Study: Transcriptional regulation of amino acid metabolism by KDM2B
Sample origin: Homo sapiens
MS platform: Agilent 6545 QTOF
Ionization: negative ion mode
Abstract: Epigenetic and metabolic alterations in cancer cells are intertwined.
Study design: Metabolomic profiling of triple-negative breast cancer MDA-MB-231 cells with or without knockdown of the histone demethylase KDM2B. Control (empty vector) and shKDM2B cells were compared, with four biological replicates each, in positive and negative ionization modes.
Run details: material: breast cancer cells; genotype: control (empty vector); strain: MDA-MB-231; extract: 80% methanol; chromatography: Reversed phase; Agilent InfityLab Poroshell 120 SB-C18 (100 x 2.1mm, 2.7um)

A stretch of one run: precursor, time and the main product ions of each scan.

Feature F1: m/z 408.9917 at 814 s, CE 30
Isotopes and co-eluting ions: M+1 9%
Mz = [300.9885,304.9843,320.9976,324.9893,328.9817,340.9824,348.9905,368.9818,388.9945,408.9884]
relInt = [84,999,79,87,242,77,201,124,143,156]

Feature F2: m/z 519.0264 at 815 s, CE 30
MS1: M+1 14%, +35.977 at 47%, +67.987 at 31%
Mz = [94.9932,314.9851,328.9823,334.9946,352.9838,354.9997,355.9972,375.0044,394.9711,479.0034]
relInt = [88,413,257,920,111,999,102,375,140,88]

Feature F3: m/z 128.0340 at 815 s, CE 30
Mz = [52.2295,52.6640,60.9696,70.2758,97.7174,128.0334]
relInt = [230,195,217,520,302,999]

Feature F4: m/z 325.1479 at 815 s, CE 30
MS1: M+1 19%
Mz = [136.9081,216.9880,236.9940,244.9818,256.9839,264.9866,284.9975,304.9824,305.9880,325.1505]
relInt = [34,23,16,49,16,100,68,356,22,999]

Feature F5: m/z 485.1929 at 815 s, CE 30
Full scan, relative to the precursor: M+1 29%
Mz = [73.0279,75.0434,120.0443,133.0863,191.1274,316.9826,338.1633,340.9802,360.9865,380.9917]
relInt = [396,999,50,98,291,47,225,166,94,45]

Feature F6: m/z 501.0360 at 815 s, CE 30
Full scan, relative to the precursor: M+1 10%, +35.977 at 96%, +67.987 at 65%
Mz = [290.9875,296.9979,310.9935,317.0046,328.9823,337.0110,356.9770,360.9931,376.9888,440.9778]
relInt = [275,554,214,999,226,939,711,232,414,227]

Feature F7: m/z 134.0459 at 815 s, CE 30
Mz = [56.4617,69.5995,73.6720,84.9377,97.7229,102.7467,107.0342,117.2220,125.3647,134.0455]
relInt = [53,465,51,51,77,47,71,49,67,999]

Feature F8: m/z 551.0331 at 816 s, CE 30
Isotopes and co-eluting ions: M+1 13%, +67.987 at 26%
Mz = [112.9840,326.9879,331.7216,340.9824,346.9888,366.9998,378.9823,387.0082,407.0107,430.9969]
relInt = [150,354,166,260,999,986,177,556,248,207]

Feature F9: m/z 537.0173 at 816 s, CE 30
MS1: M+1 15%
Mz = [300.9934,302.9895,352.9837,353.9861,356.8652,372.9864,392.9960,413.0031,416.9803,436.9911]
relInt = [91,76,999,105,77,905,563,252,95,92]

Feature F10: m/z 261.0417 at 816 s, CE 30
Mz = [129.0201,130.0156,131.0126,216.0362,217.0336,218.0316,219.0271,243.0315,244.0265,261.0404]
relInt = [239,999,589,22,172,241,40,91,99,103]

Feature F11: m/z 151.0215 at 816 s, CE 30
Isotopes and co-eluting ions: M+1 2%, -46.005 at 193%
Mz = [92.9277,94.9247,104.0199,105.0161,122.9504,130.0156,131.0127]
relInt = [80,26,135,999,36,35,96]

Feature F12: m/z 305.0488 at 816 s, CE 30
Mz = [130.0158,173.0275,174.0227,175.0199,244.9836,262.0396,264.9882,284.9949,287.0403,288.0350]
relInt = [119,290,999,396,214,108,278,189,452,389]

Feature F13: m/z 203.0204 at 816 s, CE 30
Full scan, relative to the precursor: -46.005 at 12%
Mz = [129.0201,130.0157,157.0139,158.0113,159.9543,182.9861]
relInt = [62,180,277,999,56,31]

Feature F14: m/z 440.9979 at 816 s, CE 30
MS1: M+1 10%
Mz = [266.9849,314.9850,316.9815,336.9846,340.9825,356.9931,360.9865,380.9846,400.9879,420.9987]
relInt = [188,92,999,279,252,68,148,130,149,84]

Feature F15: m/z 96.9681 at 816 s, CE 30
Mz = [71.0721,78.9576,79.9559]
relInt = [43,999,45]

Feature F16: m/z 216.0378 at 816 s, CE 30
Mz = [86.0089,87.0046,133.0094,152.9963,171.0307,176.9976,194.9867,197.0011,199.0231,216.0391]
relInt = [104,37,29,36,70,19,24,45,83,999]

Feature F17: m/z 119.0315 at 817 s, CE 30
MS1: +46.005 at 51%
Mz = [51.4552,70.3620,70.5600,114.6086]
relInt = [284,999,322,300]

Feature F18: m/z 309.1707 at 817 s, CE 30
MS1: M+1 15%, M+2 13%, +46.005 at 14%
Mz = [151.0746,152.0835,204.9887,209.1545,224.9951,252.1009,265.1808,277.1815,288.9910,309.1704]
relInt = [217,181,284,979,103,114,123,541,90,999]

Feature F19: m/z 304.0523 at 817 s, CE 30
Mz = [69.9973,173.0272,174.0227,175.0201,216.9885,244.9820,264.9881,285.0000,286.0415,287.0412]
relInt = [242,842,999,224,223,249,432,196,426,639]

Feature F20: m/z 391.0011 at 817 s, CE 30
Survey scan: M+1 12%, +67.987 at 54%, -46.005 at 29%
Mz = [73.0279,136.9902,266.9841,286.9934,290.9875,302.9845,304.9853,330.9836,350.9818,370.9919]
relInt = [174,128,999,620,151,112,139,293,344,250]

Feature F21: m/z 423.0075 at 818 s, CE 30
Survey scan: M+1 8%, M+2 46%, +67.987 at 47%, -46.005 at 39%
Mz = [70.0684,248.9967,278.9847,292.9798,298.9928,316.9826,318.9995,342.9859,362.9820,402.9908]
relInt = [130,108,707,106,999,142,240,194,281,158]

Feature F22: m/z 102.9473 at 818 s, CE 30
Mz = [52.6230,58.4194,87.9240]
relInt = [293,254,999]

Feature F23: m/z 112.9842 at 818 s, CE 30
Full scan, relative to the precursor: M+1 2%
Mz = [68.9944,112.9840]
relInt = [999,62]

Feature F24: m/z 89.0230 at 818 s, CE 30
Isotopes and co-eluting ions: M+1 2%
Mz = [60.9917,70.9212,87.0077,89.0228]
relInt = [46,121,52,999]

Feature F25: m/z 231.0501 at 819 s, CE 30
Mz = [86.0087,99.9247,115.9197,143.9498,184.8765,187.8713,190.9920,202.8865,210.9998,231.0490]
relInt = [62,105,88,50,58,39,89,64,115,999]

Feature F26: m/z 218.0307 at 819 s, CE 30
Mz = [86.0085,87.0053,144.0318,145.0272,172.0278,173.0228,198.9829,200.0200,201.0164,218.0316]
relInt = [24,61,15,12,41,52,8,19,15,999]

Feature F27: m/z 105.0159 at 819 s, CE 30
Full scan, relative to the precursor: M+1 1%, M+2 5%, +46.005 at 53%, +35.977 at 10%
Mz = [70.4539,82.9041]
relInt = [999,311]

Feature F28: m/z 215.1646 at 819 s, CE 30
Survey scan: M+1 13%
Mz = [71.8970,86.0087,120.8959,144.9908,166.9922,169.1581,171.1369,194.9867,197.1165,215.1653]
relInt = [18,14,11,10,20,9,28,33,18,999]

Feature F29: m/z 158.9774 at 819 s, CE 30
Mz = [62.9871,75.0039,86.9923,97.0647,102.9872,114.9878,116.9277,130.0157,131.0126,131.9823]
relInt = [40,33,46,40,152,167,29,427,999,46]

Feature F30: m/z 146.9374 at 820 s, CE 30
Mz = [75.0052,87.9241,90.9323,97.9928,102.9475]
relInt = [66,430,107,82,999]

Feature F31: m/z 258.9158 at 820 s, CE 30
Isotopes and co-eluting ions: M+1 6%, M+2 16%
Mz = [102.9474,128.0236,129.0202,130.0156,146.9376,154.9917,174.9978,216.0395,238.9918,242.0354]
relInt = [422,175,815,662,999,143,219,247,137,149]

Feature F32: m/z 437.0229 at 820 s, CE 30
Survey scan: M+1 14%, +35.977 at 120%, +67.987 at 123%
Mz = [266.9845,272.9967,290.9875,293.0037,313.0060,332.9802,336.9927,356.9803,376.9814,396.9966]
relInt = [445,999,468,955,432,336,369,573,616,249]

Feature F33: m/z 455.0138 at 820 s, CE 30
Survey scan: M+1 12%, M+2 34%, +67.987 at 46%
Mz = [290.9869,304.9853,310.9931,328.9823,331.0005,354.9863,367.1199,374.9903,394.9935,414.9845]
relInt = [870,244,999,209,751,340,267,240,166,218]

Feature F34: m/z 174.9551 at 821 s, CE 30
Mz = [118.9650,146.9597,154.9924,160.9760,174.9559]
relInt = [81,999,26,94,145]

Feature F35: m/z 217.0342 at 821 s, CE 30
Mz = [86.0087,87.0051,144.0318,171.0313,172.0279,176.9976,197.0037,199.0228,200.0203,217.0335]
relInt = [57,51,16,23,64,11,13,16,29,999]

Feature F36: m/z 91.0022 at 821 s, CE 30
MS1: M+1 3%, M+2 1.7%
Mz = [67.1922,72.0354]
relInt = [498,999]

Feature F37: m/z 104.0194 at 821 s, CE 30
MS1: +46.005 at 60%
Mz = [70.9115,73.0285,75.9826]
relInt = [999,543,514]

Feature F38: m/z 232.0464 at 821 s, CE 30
Mz = [86.0087,87.0054,99.9246,101.0212,102.0039,115.9198,144.9229,187.8713,210.9998,232.0447]
relInt = [24,43,68,28,46,58,33,29,30,999]

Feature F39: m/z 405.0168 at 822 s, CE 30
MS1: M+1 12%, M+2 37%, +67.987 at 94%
Mz = [240.9888,254.9872,260.9968,278.9849,281.0016,301.0083,324.9893,344.9828,364.9806,384.9870]
relInt = [383,247,857,292,999,310,355,297,606,287]

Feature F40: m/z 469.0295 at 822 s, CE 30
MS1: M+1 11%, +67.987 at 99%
Mz = [278.9849,284.9945,305.0010,316.9826,325.0069,344.9767,348.9922,368.9885,388.9872,408.9884]
relInt = [267,332,999,196,469,371,131,138,226,138]

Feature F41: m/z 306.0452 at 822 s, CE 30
Mz = [130.0158,131.0127,173.0274,174.0226,175.0198,262.0394,266.9833,287.0400,288.0344,289.0291]
relInt = [111,194,131,889,999,166,233,220,660,222]

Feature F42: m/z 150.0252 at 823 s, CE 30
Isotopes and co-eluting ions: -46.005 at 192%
Mz = [76.0429,90.9315,92.9278,94.9247,104.0199,105.0161,130.0156,131.0125,142.9006]
relInt = [20,21,87,28,647,999,95,155,22]

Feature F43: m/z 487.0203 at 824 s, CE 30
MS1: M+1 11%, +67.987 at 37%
Mz = [302.9833,316.9826,322.9917,323.9968,340.9824,342.9969,363.0057,366.9865,386.9865,406.9874]
relInt = [300,111,999,79,93,406,206,80,141,78]

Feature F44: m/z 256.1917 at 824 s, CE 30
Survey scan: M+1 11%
Mz = [92.9941,144.9411,195.1754,196.1776,216.9880,236.9975,238.1820,239.1648,240.1677,256.1924]
relInt = [13,15,134,16,28,23,28,322,18,999]

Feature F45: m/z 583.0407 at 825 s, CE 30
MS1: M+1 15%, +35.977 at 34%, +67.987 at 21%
Mz = [292.2013,352.9838,358.9907,378.9972,379.9991,390.9814,399.0052,419.0148]
relInt = [187,255,883,999,210,293,949,332]

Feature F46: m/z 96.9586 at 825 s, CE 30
Mz = [78.9576,79.9559,96.9586]
relInt = [816,45,999]

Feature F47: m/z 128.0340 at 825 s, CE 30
Mz = [68.0684,76.1071,96.0647,128.0332]
relInt = [150,146,144,999]

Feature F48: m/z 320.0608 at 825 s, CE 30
Mz = [70.0578,174.0219,174.9556,188.0399,189.0359,254.9868,260.9964,278.9849,298.9951,302.0515]
relInt = [401,569,999,349,394,438,345,347,412,504]

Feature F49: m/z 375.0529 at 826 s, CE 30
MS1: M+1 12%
Mz = [155.0136,175.0201,231.0123,266.9845,294.9784,309.0418,314.9803,329.0453,334.9832,354.9745]
relInt = [282,494,373,201,231,641,449,999,213,648]

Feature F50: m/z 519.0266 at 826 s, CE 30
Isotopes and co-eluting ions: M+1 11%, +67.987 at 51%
Mz = [266.9845,314.9850,328.9823,334.9945,354.9998,375.0034,414.9845,418.9904,438.9820,458.9999]
relInt = [118,272,310,999,961,539,102,180,177,156]

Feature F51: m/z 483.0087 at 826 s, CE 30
Mz = [279.0026,290.9875,299.0125,318.9833,338.9854,356.9739,358.9977,402.9831,422.9886,442.9873]
relInt = [416,277,708,894,999,254,537,347,264,413]

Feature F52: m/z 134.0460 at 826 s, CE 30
Mz = [60.5107,69.1791,69.6224,107.0352,134.0453]
relInt = [46,47,447,155,999]

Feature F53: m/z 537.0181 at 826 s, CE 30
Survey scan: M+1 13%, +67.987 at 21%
Mz = [224.9945,283.1774,322.9924,352.9824,353.9861,372.9858,376.9888,392.9996,413.0031,416.9883]
relInt = [79,90,129,999,117,899,83,526,248,94]

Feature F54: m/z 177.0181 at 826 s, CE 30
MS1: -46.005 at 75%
Mz = [92.9942,99.9246,103.9183,113.0001,118.8987,131.0126,132.0112,147.9634,148.9551,177.0177]
relInt = [933,188,280,999,115,332,456,118,109,239]

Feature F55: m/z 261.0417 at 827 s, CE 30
Mz = [129.0201,130.0156,131.0126,217.0332,218.0313,219.0274,243.0310,244.0261,261.0399]
relInt = [249,999,597,174,251,37,101,89,100]

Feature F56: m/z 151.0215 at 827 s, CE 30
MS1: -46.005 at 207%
Mz = [92.9269,94.9256,104.0190,105.0162,122.9517,130.0156,131.0127,151.0179]
relInt = [60,45,150,999,22,23,148,33]

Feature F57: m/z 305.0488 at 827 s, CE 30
Mz = [130.0157,173.0274,174.0226,175.0196,244.9832,262.0392,264.9880,284.9938,287.0403,288.0348]
relInt = [156,333,999,422,147,152,239,113,474,423]

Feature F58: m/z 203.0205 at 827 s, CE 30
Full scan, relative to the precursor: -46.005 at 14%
Mz = [129.0201,130.0157,157.0156,158.0113,159.9542,182.9862]
relInt = [51,169,326,999,55,31]

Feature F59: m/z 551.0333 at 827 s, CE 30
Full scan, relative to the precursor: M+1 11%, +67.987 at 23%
Mz = [72.8754,326.9879,338.9904,340.9824,346.9929,366.9993,378.9753,387.0075,407.0107,426.9853]
relInt = [132,375,130,344,860,999,169,715,344,143]

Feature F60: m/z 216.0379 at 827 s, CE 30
Mz = [85.0127,86.0088,87.0046,133.0094,152.9963,166.9901,171.0307,197.0011,199.0229,216.0390]
relInt = [20,106,50,30,27,28,61,49,63,999]

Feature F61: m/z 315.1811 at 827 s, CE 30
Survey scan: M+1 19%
Mz = [83.0490,127.0390,145.0487,187.1334,228.9907,253.1816,266.9845,294.9786,297.1722,315.1810]
relInt = [999,180,320,795,77,85,96,176,134,834]

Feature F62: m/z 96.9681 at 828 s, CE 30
Mz = [71.2674,78.9576,79.9559]
relInt = [37,999,26]

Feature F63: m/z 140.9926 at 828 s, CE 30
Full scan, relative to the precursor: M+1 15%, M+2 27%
Mz = [52.8260,56.4537,59.1125,74.1572,78.8864,80.2742,84.1019,104.9702,112.2134,117.6409]
relInt = [749,797,814,873,755,756,999,816,743,876]

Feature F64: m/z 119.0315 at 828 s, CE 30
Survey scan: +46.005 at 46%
Mz = [69.6828,85.1244]
relInt = [999,125]

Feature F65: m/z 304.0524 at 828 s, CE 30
Mz = [69.9989,130.0158,173.0274,174.0227,244.9836,261.0398,264.9879,282.9803,286.0425,287.0400]
relInt = [210,238,900,999,219,199,289,203,477,621]

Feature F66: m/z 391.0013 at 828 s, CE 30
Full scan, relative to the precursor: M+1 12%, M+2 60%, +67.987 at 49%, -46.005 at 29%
Mz = [244.9837,264.9890,266.9843,286.9930,290.9875,304.9829,322.9924,330.9836,350.9792,370.9865]
relInt = [137,171,999,663,170,382,146,226,364,226]

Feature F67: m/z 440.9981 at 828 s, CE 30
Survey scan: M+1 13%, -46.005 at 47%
Mz = [266.9845,314.9850,316.9817,336.9856,340.9884,352.9838,360.9931,380.9776,400.9879,440.9954]
relInt = [155,134,999,302,186,108,174,197,136,109]

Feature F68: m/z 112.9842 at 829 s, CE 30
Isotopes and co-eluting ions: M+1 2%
Mz = [68.9945,71.7164,112.9840]
relInt = [999,25,52]

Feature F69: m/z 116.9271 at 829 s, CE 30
Mz = [73.0279,79.9918,99.9247,116.9277]
relInt = [65,22,160,999]

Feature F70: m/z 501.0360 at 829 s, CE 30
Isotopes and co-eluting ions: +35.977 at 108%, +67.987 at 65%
Mz = [290.9875,296.9969,317.0038,328.9823,337.0119,356.9771,376.9888,400.9879,420.9906,440.9866]
relInt = [341,496,999,281,654,620,440,356,206,334]

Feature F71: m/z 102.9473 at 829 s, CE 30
Mz = [54.1271,87.9240]
relInt = [379,999]

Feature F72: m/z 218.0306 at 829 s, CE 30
Mz = [86.0087,87.0054,144.0318,145.0288,172.0276,173.0231,198.9989,200.0194,201.0164,218.0316]
relInt = [24,59,12,12,52,51,8,23,13,999]

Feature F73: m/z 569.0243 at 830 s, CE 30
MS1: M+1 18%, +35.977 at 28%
Mz = [72.0111,141.9847,362.7495,364.9799,378.9823,384.9853,404.9933,408.9727,425.0009,445.0106]
relInt = [253,116,130,912,153,999,474,120,211,153]

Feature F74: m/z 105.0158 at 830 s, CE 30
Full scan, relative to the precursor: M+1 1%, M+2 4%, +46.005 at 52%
Mz = [51.6286,55.7131,58.5021,59.7561,72.5274,76.1090,80.2933,96.7038]
relInt = [759,767,807,718,868,783,999,786]

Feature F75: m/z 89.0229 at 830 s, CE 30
Mz = [58.9229,67.6775,70.6067,89.0228]
relInt = [50,50,50,999]

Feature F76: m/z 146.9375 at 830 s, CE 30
Mz = [70.9892,87.9238,90.9323,102.9476,103.9193]
relInt = [187,539,111,999,77]

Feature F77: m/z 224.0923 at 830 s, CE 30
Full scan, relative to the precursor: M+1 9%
Mz = [92.9941,99.9246,115.9197,120.8959,177.0154,187.8713,194.0809,204.9886,222.0782,224.0914]
relInt = [10,11,15,12,11,19,11,96,31,999]

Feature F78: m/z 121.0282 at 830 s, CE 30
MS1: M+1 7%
Mz = [51.4685,52.2506,70.9189,73.2754,96.8401,107.6799,121.0284]
relInt = [43,44,116,45,43,47,999]

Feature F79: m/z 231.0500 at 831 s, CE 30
Mz = [86.0087,87.0054,99.9246,115.9199,144.9212,182.9860,190.9920,202.8865,210.9998,231.0489]
relInt = [72,60,67,99,46,43,74,73,92,999]

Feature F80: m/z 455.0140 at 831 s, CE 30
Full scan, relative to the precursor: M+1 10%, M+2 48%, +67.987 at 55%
Mz = [69.8905,290.9870,304.9853,310.9926,328.9823,331.0012,354.9863,374.9842,394.9850,414.9845]
relInt = [406,707,217,999,155,617,241,340,329,223]

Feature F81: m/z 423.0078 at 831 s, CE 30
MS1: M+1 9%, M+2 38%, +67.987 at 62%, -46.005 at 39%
Mz = [256.9839,278.9843,298.9919,316.9826,318.9995,342.9859,362.9855,382.9815,391.1868,402.9831]
relInt = [105,706,999,212,321,245,359,133,107,146]

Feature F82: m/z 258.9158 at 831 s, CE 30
Mz = [102.9474,128.0236,129.0202,130.0157,146.9377,154.9917,174.9978,216.0367,217.0339,242.0354]
relInt = [336,234,999,689,977,153,301,285,183,145]

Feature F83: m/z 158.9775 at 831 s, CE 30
Mz = [68.9944,70.9971,86.9923,92.9941,97.0647,102.9873,114.9877,130.0158,131.0127,131.9838]
relInt = [22,30,54,56,40,134,189,403,999,42]

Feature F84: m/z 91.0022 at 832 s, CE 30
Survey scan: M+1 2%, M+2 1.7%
Mz = [51.4836,56.0619,63.9030,69.6459,75.1916,86.6700]
relInt = [245,253,257,999,274,262]

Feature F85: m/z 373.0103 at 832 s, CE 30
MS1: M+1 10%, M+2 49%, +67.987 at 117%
Mz = [228.9874,248.9963,266.9843,269.0048,286.9942,292.9846,304.9853,312.9878,332.9749,352.9771]
relInt = [247,737,832,327,235,185,229,286,999,505]

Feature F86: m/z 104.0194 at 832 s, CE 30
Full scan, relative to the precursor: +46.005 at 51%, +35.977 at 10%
Mz = [51.0045,55.4866,67.2654,70.9115,84.8086]
relInt = [317,333,286,999,339]

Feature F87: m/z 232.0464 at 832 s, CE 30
Mz = [86.0087,87.0053,99.9247,102.0039,103.0000,115.9200,116.9277,144.9229,204.9886,232.0481]
relInt = [31,44,44,53,28,44,35,30,28,999]

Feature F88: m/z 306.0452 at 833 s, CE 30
Mz = [130.0152,131.0125,173.0274,174.0226,175.0196,262.0391,266.9836,287.0400,288.0345,289.0328]
relInt = [118,160,119,933,999,183,223,227,647,230]

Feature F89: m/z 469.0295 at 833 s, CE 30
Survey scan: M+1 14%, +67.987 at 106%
Mz = [69.9501,278.9849,284.9943,305.0012,325.0078,344.9767,368.9818,388.9872,408.9884,428.9841]
relInt = [481,254,463,999,656,382,202,211,218,196]

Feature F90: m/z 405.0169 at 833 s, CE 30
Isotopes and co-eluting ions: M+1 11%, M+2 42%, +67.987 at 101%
Mz = [240.9888,254.9872,260.9955,278.9831,281.0025,316.9826,324.9869,344.9762,364.9816,384.9869]
relInt = [312,455,913,446,999,306,474,636,578,445]

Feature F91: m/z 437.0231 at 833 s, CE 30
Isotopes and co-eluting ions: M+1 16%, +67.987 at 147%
Mz = [266.9845,272.9969,290.9875,293.0053,313.0060,316.9826,336.9927,356.9803,376.9827,396.9908]
relInt = [348,999,475,674,437,274,372,538,689,591]

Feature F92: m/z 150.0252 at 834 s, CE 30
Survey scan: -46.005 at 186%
Mz = [78.9982,90.9323,92.9278,94.9256,103.0238,104.0198,105.0160,122.9517,130.0156,131.0125]
relInt = [21,28,61,22,22,605,999,36,84,150]

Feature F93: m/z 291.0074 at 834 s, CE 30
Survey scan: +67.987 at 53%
Mz = [130.0156,131.0125,144.0318,145.0289,186.9975,204.9886,207.0051,245.0237,250.9949,270.9764]
relInt = [448,689,354,889,999,431,527,333,363,560]

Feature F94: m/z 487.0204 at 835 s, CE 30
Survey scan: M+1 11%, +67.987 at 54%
Mz = [302.9830,316.9826,322.9921,342.9971,363.0052,366.9865,386.9938,406.9874,426.9853,446.9849]
relInt = [242,147,999,350,204,147,162,132,85,109]

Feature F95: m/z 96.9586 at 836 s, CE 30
Mz = [69.7557,78.9576,79.9559,96.9586]
relInt = [69,800,46,999]

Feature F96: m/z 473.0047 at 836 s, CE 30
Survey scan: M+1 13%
Mz = [298.9925,324.9948,328.9807,348.9905,352.9838,368.9952,372.9940,392.9836,412.9872,432.9983]
relInt = [101,101,999,698,164,113,107,220,123,118]

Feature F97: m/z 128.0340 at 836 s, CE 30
Mz = [81.8672,119.0328,128.0346]
relInt = [132,131,999]

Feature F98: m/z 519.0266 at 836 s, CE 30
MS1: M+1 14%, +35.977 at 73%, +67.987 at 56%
Mz = [75.0434,179.0091,314.9850,328.9823,334.9951,354.9990,371.1494,372.1482,375.0056,418.9904]
relInt = [129,999,172,137,441,661,625,184,323,152]

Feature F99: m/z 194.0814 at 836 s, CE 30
Mz = [92.9278,130.0156,130.9914,148.9172,154.9919,175.0000,175.9060,176.0189,176.9022,194.0809]
relInt = [79,15,164,17,11,23,20,13,37,999]

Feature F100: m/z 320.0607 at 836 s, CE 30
Mz = [108.0199,146.9596,174.0229,174.9560,188.0400,189.0344,278.9826,288.0346,300.9934,302.0510]
relInt = [460,354,681,999,589,456,515,450,418,796]

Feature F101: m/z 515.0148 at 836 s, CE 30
Mz = [311.0091,330.9836,350.9857,368.9750,370.9933,374.9903,390.9814,414.9845,434.9878,454.9785]
relInt = [852,899,999,401,744,330,924,848,350,408]

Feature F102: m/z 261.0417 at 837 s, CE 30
Mz = [129.0201,130.0156,131.0126,216.0387,217.0333,218.0314,219.0264,243.0311,244.0261,261.0397]
relInt = [237,999,592,27,171,253,34,96,95,100]

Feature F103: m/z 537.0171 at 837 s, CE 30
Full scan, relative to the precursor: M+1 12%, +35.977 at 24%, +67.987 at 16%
Mz = [350.9857,352.9832,353.9861,372.9864,376.9888,392.9988,396.9891,413.0031,416.9883,456.9918]
relInt = [89,999,134,879,89,492,85,165,114,153]

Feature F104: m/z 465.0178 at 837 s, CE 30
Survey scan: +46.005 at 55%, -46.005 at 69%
Mz = [300.9885,318.9779,320.9976,338.9845,340.9824,344.9950,360.9865,364.9875,384.9798,404.9778]
relInt = [799,441,699,719,999,430,505,896,630,570]

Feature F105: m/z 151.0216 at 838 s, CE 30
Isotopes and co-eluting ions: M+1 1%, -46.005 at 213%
Mz = [92.9278,104.0200,105.0161,122.9504,130.0170,131.0125,151.0179]
relInt = [47,149,999,37,31,117,31]

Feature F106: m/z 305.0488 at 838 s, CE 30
Mz = [130.0159,173.0276,174.0227,175.0198,244.0267,244.9831,262.0394,264.9887,287.0402,288.0350]
relInt = [136,305,999,454,116,163,104,188,462,364]

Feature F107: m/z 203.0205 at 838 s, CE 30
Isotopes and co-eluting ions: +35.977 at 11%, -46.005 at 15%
Mz = [129.0201,130.0157,157.0157,158.0113,159.9547,182.9856]
relInt = [57,172,298,999,48,29]

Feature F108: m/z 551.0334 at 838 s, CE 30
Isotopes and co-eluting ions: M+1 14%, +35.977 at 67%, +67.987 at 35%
Mz = [326.9879,340.9824,346.9912,367.0000,387.0076,406.9718,410.9884,426.9770,430.9884,450.9824]
relInt = [264,319,752,999,498,169,120,172,151,125]

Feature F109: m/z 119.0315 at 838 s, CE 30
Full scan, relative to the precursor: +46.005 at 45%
Mz = [53.9417,59.2001,71.0710,87.3056,99.1382]
relInt = [400,332,999,439,401]

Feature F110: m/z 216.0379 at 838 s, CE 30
Mz = [86.0088,87.0054,133.0094,143.0352,152.9963,171.0306,194.9867,197.0037,199.0229,216.0390]
relInt = [111,41,27,34,34,86,31,51,32,999]

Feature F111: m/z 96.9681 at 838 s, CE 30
Mz = [78.9576,79.9559]
relInt = [999,56]

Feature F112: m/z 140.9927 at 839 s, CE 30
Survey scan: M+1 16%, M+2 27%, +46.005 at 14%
Mz = [57.9233,72.8707,83.0669,86.7443,99.5882,103.4896,134.9243]
relInt = [752,862,848,999,887,871,952]

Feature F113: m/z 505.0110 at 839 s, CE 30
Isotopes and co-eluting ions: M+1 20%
Mz = [255.9010,338.9845,340.9819,360.9919,380.9974,384.9870,396.9816,404.9778,424.9925,464.9993]
relInt = [143,103,999,656,308,103,163,127,189,110]

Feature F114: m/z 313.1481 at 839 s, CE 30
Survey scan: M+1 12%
Mz = [72.9451,228.9907,233.0032,252.9907,264.9890,269.2121,273.0001,292.9846,295.1944,313.1478]
relInt = [7,15,10,24,19,9,46,38,11,999]

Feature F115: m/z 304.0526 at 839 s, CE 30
Mz = [130.0152,173.0274,174.0225,175.0201,244.9836,261.0404,264.9879,282.9821,286.0417,287.0403]
relInt = [195,850,999,240,234,166,305,296,462,623]

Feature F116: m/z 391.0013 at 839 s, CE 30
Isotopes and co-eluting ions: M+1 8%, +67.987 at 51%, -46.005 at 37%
Mz = [244.9837,254.9872,266.9844,286.9925,290.9875,304.9853,330.9836,348.0850,350.9815,370.9865]
relInt = [112,122,999,514,137,246,357,117,525,296]

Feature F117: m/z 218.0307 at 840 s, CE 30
Mz = [86.0088,87.0053,144.0318,145.0272,172.0256,173.0231,198.9989,200.0197,201.0164,218.0316]
relInt = [25,66,14,12,45,57,6,25,13,999]

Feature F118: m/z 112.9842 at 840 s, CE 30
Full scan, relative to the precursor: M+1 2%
Mz = [68.9944,71.7158,112.9840]
relInt = [999,33,43]
